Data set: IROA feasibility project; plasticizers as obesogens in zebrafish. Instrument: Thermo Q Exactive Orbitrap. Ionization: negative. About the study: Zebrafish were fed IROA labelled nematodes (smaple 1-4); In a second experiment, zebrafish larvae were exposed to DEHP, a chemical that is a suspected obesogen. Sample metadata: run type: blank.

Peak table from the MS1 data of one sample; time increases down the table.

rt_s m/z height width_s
34 204.956 2.7e4 3
34 89.024 2.2e4 3
34 168.949 1.1e4 3
34 229.963 9.9e3 2
34 194.989 6.2e3 2
34 230.936 3.2e4 3
34 199.805 1.8e4 2
34 278.980 1.7e4 2
34 149.009 1.5e4 3
34 270.928 1.3e4 1
34 190.941 1.3e4 2
34 204.946 9.9e3 2
34 332.900 9.8e3 3
34 209.834 9.3e3 3
35 256.955 3.7e4 4
35 205.840 2.9e4 3
35 132.995 2.4e4 4
35 280.940 1.6e4 2
35 164.962 1.5e4 3
35 420.879 6.0e3 3
35 203.983 5.8e3 4
35 298.916 2.5e4 4
35 125.873 1.4e4 2
35 231.978 1.3e4 2
35 114.984 6.1e3 4
35 232.974 4.0e4 5
35 197.807 3.2e4 3
35 195.811 2.8e4 3
35 230.955 2.5e4 3
35 164.836 2.4e4 4
35 203.944 2.3e4 3
35 156.963 2.0e4 3
35 154.974 1.9e4 3
35 179.981 1.5e4 3
35 136.932 1.4e4 4
35 302.899 1.4e4 2
35 308.930 1.0e4 5
35 180.981 7.3e3 4
35 216.929 4.9e4 33
35 158.979 4.9e4 6
35 174.829 3.5e4 3
35 102.949 2.0e4 3
35 320.886 1.9e4 2
35 154.933 1.0e4 2
36 304.914 3.0e4 3
36 207.837 2.8e4 3
36 204.980 2.8e4 6
36 240.897 2.3e4 2
36 231.931 1.3e4 4
36 171.910 1.0e4 4
36 242.894 8.8e3 1
36 166.958 6.2e3 2
36 196.907 5.9e3 1
36 244.892 5.8e3 1
36 188.933 5.8e3 4
36 222.935 3.8e4 3
36 144.923 3.2e4 3
36 132.868 3.0e4 3
36 208.917 1.7e4 2
36 180.900 1.6e4 3
36 118.965 1.4e4 3
36 124.984 1.3e4 3
36 272.899 1.3e4 2
36 254.941 1.1e4 3
36 350.890 1.1e4 2
36 156.929 1.0e4 2
36 244.929 1.4e4 3
36 258.916 1.3e4 3
36 136.863 1.1e4 3
36 434.868 8.6e3 2
36 134.865 2.5e4 3
36 160.918 2.3e4 3
36 136.910 6.1e3 2
37 144.944 1.0e4 1
37 290.947 2.0e4 3
37 226.928 1.3e4 3
37 196.941 6.1e3 18
38 284.917 2.6e4 17
38 530.877 2.3e4 2
38 344.880 1.5e4 4
38 328.907 1.3e4 3
38 254.884 1.3e4 2
38 352.906 1.2e4 1
38 137.981 1.2e4 4
38 208.947 2.0e4 4
38 123.902 1.5e4 1
38 396.895 1.3e4 2
38 342.953 6.1e3 2
38 376.902 4.1e4 3
38 211.981 3.4e4 3
38 254.926 2.5e4 2
38 232.944 2.3e4 3
38 129.976 1.8e4 2
38 320.923 1.6e4 2
38 374.887 1.3e4 3
38 226.967 1.1e4 1
39 172.970 4.8e4 3
39 378.888 4.2e4 2
39 155.991 3.3e4 3
39 374.909 3.2e4 2
